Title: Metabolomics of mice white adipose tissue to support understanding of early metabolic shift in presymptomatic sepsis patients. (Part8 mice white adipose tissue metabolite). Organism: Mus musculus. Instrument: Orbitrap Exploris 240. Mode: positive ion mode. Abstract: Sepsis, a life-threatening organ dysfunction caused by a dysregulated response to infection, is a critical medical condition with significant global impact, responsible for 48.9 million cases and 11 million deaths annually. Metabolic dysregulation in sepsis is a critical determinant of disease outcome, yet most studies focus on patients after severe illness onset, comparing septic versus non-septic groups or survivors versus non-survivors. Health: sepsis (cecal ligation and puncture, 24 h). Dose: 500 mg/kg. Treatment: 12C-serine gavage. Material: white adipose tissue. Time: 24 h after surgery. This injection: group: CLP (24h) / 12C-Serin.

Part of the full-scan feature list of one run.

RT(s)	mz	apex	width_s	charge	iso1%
806	637.469	6.2e4	7	-	-
806	268.227	6.1e4	7	-	-
806	656.401	5.3e4	7	-	-
807	246.178	7.5e4	102	-	-
807	158.962	6.9e4	4	-	-
807	760.463	5.7e4	4	-	-
807	593.442	5.2e4	7	-	-
808	408.368	1.1e5	13	-	-
808	587.868	8.3e4	19	-	-
809	568.442	1.1e5	14	-	-
809	244.227	7.2e4	13	-	-
809	601.374	7.1e4	12	-	-
809	415.211	6.5e4	24	-	-
809	347.125	6.2e4	21	-	-
809	454.767	5.2e4	9	-	-
809	197.117	8.5e4	35	-	-
809	148.977	7.0e4	17	-	-
809	352.160	5.7e4	4	-	-
809	278.246	5.5e4	7	-	-
810	148.097	5.5e4	7	-	-
811	303.289	1.4e5	11	-	-
811	125.107	5.3e4	9	-	-
811	177.956	6.6e4	15	-	-
811	330.008	6.2e4	3	-	-
811	237.148	5.4e4	6	-	-
812	87.084	2.0e5	3	-	-
812	503.799	8.9e4	43	-	-
812	141.001	6.4e4	22	-	-
813	253.946	6.8e4	5	-	-
813	573.358	6.8e4	44	-	-
813	207.174	6.2e4	3	-	-
813	427.391	1.9e5	7	-	-
813	565.855	6.8e4	5	-	-
813	369.384	6.5e4	25	-	-
813	467.301	5.9e4	7	-	-
813	508.457	5.7e4	11	-	-
813	691.350	5.3e4	4	-	-
814	230.183	7.6e4	10	-	-
814	631.392	7.6e4	28	-	-
814	287.269	7.2e4	20	-	-
814	522.753	5.7e4	10	-	-
814	380.337	5.6e4	11	-	-
815	185.154	6.7e4	16	-	-
815	237.185	6.6e4	26	-	-
815	103.075	6.3e4	5	-	-
815	225.111	6.2e4	9	-	-
815	566.570	5.3e4	6	-	-
815	350.326	6.7e4	8	-	-
815	511.327	5.7e4	5	-	-
815	453.859	5.6e4	6	-	-
816	701.409	6.4e4	7	-	-
816	348.311	6.2e4	9	-	-
816	470.812	5.9e4	11	-	-
816	716.437	5.7e4	7	-	-
816	318.264	5.2e4	9	-	-
817	524.416	1.1e5	15	-	-
817	187.133	7.6e4	32	-	-
817	155.070	5.7e4	9	-	-
817	221.154	5.6e4	7	-	-
817	114.055	5.5e4	9	-	-
817	97.101	8.3e4	26	-	-
817	158.962	6.0e4	11	-	-
818	702.214	2.2e5	12	1	65
818	113.096	7.2e4	68	-	-
818	337.272	6.9e4	37	-	-
818	394.352	6.7e4	15	-	-
818	744.453	6.4e4	6	-	-
818	380.301	5.4e4	14	-	-
818	88.087	5.3e4	7	-	-
819	556.442	5.5e4	12	-	-
819	125.032	7.4e4	36	-	-
819	512.416	7.0e4	16	-	-
819	143.070	6.9e4	13	-	-
819	244.227	6.0e4	6	-	-
820	716.552	1.0e5	5	-	-
820	415.211	6.9e4	18	-	-
820	143.107	5.7e4	5	-	-
820	184.133	6.8e4	44	-	-
820	129.048	6.5e4	14	-	-
820	700.261	6.2e4	7	-	-
820	119.086	6.0e4	18	-	-
820	522.597	6.0e4	5	-	-
820	343.296	5.7e4	4	-	-
821	249.206	8.4e4	137	-	-
821	243.195	7.5e4	37	-	-
821	427.378	6.4e4	7	-	-
821	565.855	6.4e4	5	-	-
821	253.946	5.6e4	9	-	-
821	229.143	5.5e4	9	-	-
822	480.390	1.0e5	13	-	-
822	719.703	7.5e4	20	-	-
822	446.802	7.0e4	44	-	-
822	489.314	6.4e4	3	-	-
822	207.174	5.7e4	6	-	-
822	804.490	5.4e4	20	-	-
822	142.086	7.0e4	5	-	-
822	187.096	6.2e4	12	-	-
823	672.526	1.2e5	8	-	-
823	760.463	8.0e4	55	-	-
823	388.355	6.0e4	15	-	-
824	103.075	7.7e4	11	-	-
824	70.073	7.6e4	61	-	-
824	88.022	6.9e4	35	-	-
824	701.409	5.9e4	5	-	-
824	141.001	5.8e4	9	-	-
824	330.008	5.5e4	10	-	-
824	543.842	7.7e4	20	-	-
824	518.813	7.1e4	35	-	-
824	288.290	6.8e4	22	-	-
824	628.381	6.4e4	7	-	-
824	422.311	6.2e4	8	-	-
824	158.118	6.1e4	11	-	-
824	608.385	5.6e4	17	-	-
825	549.507	7.0e4	25	-	-
825	469.329	6.9e4	18	-	-
825	440.268	6.6e4	7	-	-
825	347.125	6.4e4	20	-	-
826	270.279	8.3e4	23	-	-
826	571.429	7.6e4	3	-	-
826	67.054	6.4e4	16	-	-
826	225.185	6.2e4	14	-	-
826	246.243	5.7e4	4	-	-
826	379.282	1.0e5	9	-	-
826	331.889	7.7e4	61	-	-
826	350.326	7.4e4	11	-	-
826	213.185	7.4e4	31	-	-
826	357.300	7.1e4	6	-	-
826	285.206	6.4e4	11	-	-
826	154.123	6.1e4	40	-	-
827	521.773	7.6e4	72	-	-
827	104.071	6.6e4	11	-	-
827	361.222	6.3e4	16	-	-
827	343.296	6.2e4	21	-	-
827	148.097	6.1e4	27	-	-
828	366.373	2.5e5	34	1	27
828	628.499	1.9e5	5	1	34
828	340.394	1.3e5	20	-	-
828	135.102	8.0e4	12	-	-
828	175.036	6.8e4	4	-	-
828	131.070	8.5e4	66	-	-
828	448.350	7.4e4	23	-	-
828	265.252	5.8e4	7	-	-
828	328.011	5.5e4	9	-	-
829	609.881	8.7e4	13	-	-
829	469.295	6.5e4	7	-	-
830	585.476	7.7e4	5	-	-
830	127.112	7.1e4	101	-	-
830	326.147	6.4e4	36	-	-
830	114.055	5.7e4	13	-	-
830	233.175	6.0e4	14	-	-
830	129.048	5.8e4	4	-	-
830	355.288	5.5e4	7	-	-
830	135.969	5.4e4	15	-	-
831	601.374	6.1e4	14	-	-
831	207.174	5.9e4	12	-	-
832	584.473	2.4e5	8	-	-
832	481.890	7.3e4	33	-	-
832	631.392	7.1e4	35	-	-
832	319.284	6.9e4	5	-	-
832	153.127	6.5e4	22	-	-
833	282.204	7.8e4	9	-	-
833	135.117	7.4e4	34	-	-
833	168.102	6.7e4	25	-	-
833	133.960	6.4e4	5	-	-
834	365.303	6.8e4	10	-	-
834	121.954	6.0e4	10	-	-
834	595.372	5.9e4	8	-	-
834	540.447	2.9e5	7	1	35
834	491.309	9.2e4	96	-	-
834	694.496	8.8e4	10	-	-
834	471.796	8.0e4	51	-	-
834	85.101	6.9e4	14	-	-
834	237.221	6.8e4	11	-	-
834	175.036	6.0e4	8	-	-
834	114.066	5.5e4	4	-	-
834	304.905	5.3e4	7	-	-
835	665.460	7.4e4	7	-	-
835	719.703	6.8e4	11	-	-
836	218.211	6.0e4	6	-	-
836	253.946	5.6e4	11	-	-
836	308.295	9.1e4	7	-	-
836	215.126	6.3e4	11	-	-
837	150.112	6.7e4	9	-	-
837	579.361	6.6e4	13	-	-
837	177.956	6.3e4	13	-	-
837	647.559	5.7e4	5	-	-
838	573.358	6.6e4	13	-	-
838	230.183	6.5e4	19	-	-
838	361.222	6.4e4	5	-	-
838	270.279	5.3e4	5	-	-
838	503.799	7.2e4	28	-	-
838	549.507	6.9e4	18	-	-
838	196.126	6.1e4	16	-	-
839	496.421	3.1e5	6	1	28
839	258.214	9.2e4	68	-	-
839	206.988	7.1e4	14	-	-
839	359.352	6.6e4	17	-	-
840	511.328	6.6e4	15	-	-
840	470.812	6.5e4	36	-	-
840	551.345	6.5e4	11	-	-
840	148.977	6.2e4	5	-	-
840	225.111	6.1e4	10	-	-
840	88.087	5.5e4	7	-	-
840	184.144	6.3e4	16	-	-
840	268.227	6.0e4	8	-	-
840	121.954	5.5e4	3	-	-
841	337.932	7.8e4	23	-	-
841	127.075	7.1e4	23	-	-
841	297.242	7.1e4	70	-	-
841	684.203	7.0e4	36	-	-
841	591.496	6.8e4	10	-	-
841	125.107	6.7e4	12	-	-
841	422.804	5.9e4	9	-	-
841	73.969	5.8e4	8	-	-
841	265.104	5.8e4	9	-	-
842	103.075	8.3e4	22	-	-
842	469.295	6.8e4	6	-	-
842	106.086	6.3e4	33	-	-
842	319.284	6.1e4	7	-	-
842	452.395	2.8e5	9	1	26
842	521.829	8.1e4	38	-	-
842	89.964	7.1e4	14	-	-
842	97.101	7.0e4	19	-	-
842	187.096	6.2e4	15	-	-
843	632.277	2.5e5	46	-	-
843	565.855	8.3e4	15	-	-
843	152.969	6.5e4	24	-	-
844	649.303	3.6e5	44	1	26
844	420.405	7.4e4	11	-	-
844	671.236	7.2e4	28	-	-
844	237.185	6.7e4	11	-	-
844	347.125	6.5e4	3	-	-
844	67.054	5.8e4	7	-	-
844	397.271	5.6e4	12	-	-
844	303.289	2.5e5	7	-	-
844	320.316	8.5e4	5	-	-
844	257.247	7.7e4	58	-	-
844	185.154	7.6e4	35	-	-
844	568.442	7.5e4	8	-	-
844	158.962	6.6e4	14	-	-
844	133.959	6.1e4	12	-	-
844	143.107	5.9e4	20	-	-
845	654.259	6.1e5	45	1	29
845	477.301	8.7e4	6	-	-
845	229.143	6.4e4	17	-	-
845	180.102	6.0e4	7	-	-
845	631.894	5.8e4	6	-	-
846	408.368	2.0e5	7	-	-
846	391.342	1.1e5	5	-	-
846	518.369	1.1e5	8	-	-
846	633.281	7.7e4	40	-	-
846	213.185	7.7e4	10	-	-
846	489.315	7.3e4	12	-	-
846	804.490	7.2e4	28	-	-
846	365.303	7.1e4	45	-	-
846	150.112	6.7e4	37	-	-
846	431.778	6.5e4	11	-	-
847	543.842	7.8e4	5	-	-
847	135.102	7.5e4	20	-	-
847	215.164	6.4e4	9	-	-
847	376.820	5.8e4	14	-	-
848	359.243	8.5e4	70	-	-
848	566.570	6.6e4	14	-	-
848	300.290	6.3e4	14	-	-
848	670.233	2.3e5	44	-	-
848	347.315	1.6e5	7	-	-
848	364.342	1.5e5	8	-	-
848	207.159	7.4e4	41	-	-
848	155.070	6.2e4	9	-	-
849	308.279	6.0e4	16	-	-
849	127.075	7.7e4	50	-	-
849	148.097	6.7e4	9	-	-
849	315.253	6.6e4	15	-	-
850	297.279	1.8e5	9	-	-
850	249.206	6.6e4	14	-	-
850	719.703	6.6e4	14	-	-
850	135.969	6.2e4	14	-	-
851	313.310	6.9e4	34	-	-
851	119.086	6.4e4	6	-	-
851	195.101	6.2e4	3	-	-
851	379.282	5.7e4	4	-	-
851	175.036	5.7e4	7	-	-
851	270.279	5.6e4	12	-	-
851	200.165	5.2e4	5	-	-
851	554.410	1.0e5	28	-	-
851	469.296	8.5e4	7	-	-
851	380.337	7.3e4	18	-	-
851	177.956	6.9e4	30	-	-
851	311.294	5.4e4	7	-	-
852	109.065	7.9e4	143	-	-
852	601.374	6.1e4	13	-	-
852	524.416	5.9e4	9	-	-
852	551.345	5.8e4	5	-	-
852	149.972	5.2e4	5	-	-
853	337.271	8.8e4	20	-	-
853	225.110	5.7e4	11	-	-
853	220.935	5.3e4	5	-	-
853	87.084	1.9e5	13	-	-
853	369.384	7.7e4	16	-	-
853	218.211	5.6e4	17	-	-
854	549.455	6.8e4	16	-	-
854	155.047	6.2e4	15	-	-
854	355.287	5.5e4	10	-	-
854	67.054	5.3e4	3	-	-
855	579.361	8.1e4	3	-	-
855	543.842	7.9e4	17	-	-
855	587.868	7.5e4	38	-	-
855	215.164	6.6e4	9	-	-
855	106.086	6.3e4	14	-	-
855	285.206	6.2e4	6	-	-
855	89.964	5.9e4	5	-	-
855	402.358	5.5e4	6	-	-
855	481.891	5.5e4	15	-	-
855	380.301	5.3e4	9	-	-
855	532.710	6.2e4	26	-	-
856	350.326	7.1e4	45	-	-
856	434.852	6.7e4	14	-	-
856	129.048	5.9e4	6	-	-
857	288.290	6.0e4	16	-	-
857	548.452	1.7e5	32	-	-
857	70.073	6.9e4	45	-	-
857	328.011	5.7e4	14	-	-
858	439.379	6.9e4	39	-	-
858	158.118	6.4e4	16	-	-
858	700.261	6.3e4	14	-	-
858	337.932	6.2e4	11	-	-
859	84.044	7.1e4	20	-	-
859	540.447	5.9e4	5	-	-
859	114.066	5.7e4	10	-	-
859	215.126	6.1e4	13	-	-
859	256.300	6.1e4	9	-	-
859	121.954	5.3e4	7	-	-
860	193.159	6.6e4	11	-	-
860	125.032	6.6e4	7	-	-
860	233.175	6.5e4	17	-	-
860	347.125	5.7e4	14	-	-
860	471.796	5.6e4	6	-	-
861	313.177	6.6e4	14	-	-
861	89.964	6.1e4	12	-	-
861	225.185	6.0e4	10	-	-
861	330.009	5.7e4	9	-	-
862	477.301	8.2e4	14	-	-
862	397.271	7.4e4	10	-	-
862	457.329	7.1e4	9	-	-
862	716.437	6.7e4	13	-	-
862	119.085	6.4e4	5	-	-
862	196.126	6.3e4	10	-	-
862	154.123	6.1e4	10	-	-
862	184.144	6.0e4	4	-	-
862	152.969	6.0e4	5	-	-
863	448.350	7.2e4	20	-	-
863	144.102	6.1e4	12	-	-
863	762.591	7.4e4	20	-	-
863	142.123	6.6e4	15	-	-
864	206.988	7.0e4	13	-	-
864	614.572	6.2e4	20	-	-
864	445.288	5.7e4	4	-	-
865	117.018	8.1e4	5	-	-
865	192.008	7.4e4	55	-	-
865	691.350	7.0e4	14	-	-
865	85.101	6.7e4	16	-	-
865	300.290	6.3e4	22	-	-
865	475.173	7.9e4	13	-	-
865	553.116	7.8e4	11	-	-
865	245.051	7.1e4	6	-	-
865	244.227	6.8e4	22	-	-
865	148.097	6.4e4	17	-	-
865	440.268	6.4e4	32	-	-
865	237.148	5.9e4	5	-	-
865	329.159	5.8e4	7	-	-
866	341.268	8.3e4	7	-	-
866	158.962	5.9e4	10	-	-
866	719.703	5.8e4	8	-	-
867	506.191	7.3e4	9	-	-
867	694.496	7.2e4	9	-	-
867	361.222	6.9e4	30	-	-
867	744.454	6.0e4	5	-	-
867	371.226	8.2e4	16	-	-
867	422.311	7.3e4	34	-	-
867	444.254	5.9e4	4	-	-
867	158.118	5.7e4	6	-	-
868	407.185	9.1e4	10	-	-
868	265.180	7.9e4	10	-	-
868	282.204	6.5e4	19	-	-
868	591.496	6.3e4	15	-	-
868	241.143	6.3e4	15	-	-
868	343.296	6.2e4	18	-	-
868	332.290	5.7e4	6	-	-
868	93.070	5.2e4	9	-	-
869	356.279	1.8e5	7	-	-
869	631.393	8.5e4	20	-	-
869	319.284	7.2e4	14	-	-
869	210.110	6.8e4	15	-	-
869	87.085	6.6e4	3	-	-
870	199.133	7.7e4	57	-	-
870	230.890	7.0e4	32	-	-
870	207.159	6.5e4	11	-	-
870	200.165	5.7e4	23	-	-
871	237.221	6.5e4	32	-	-
871	521.829	6.4e4	9	-	-
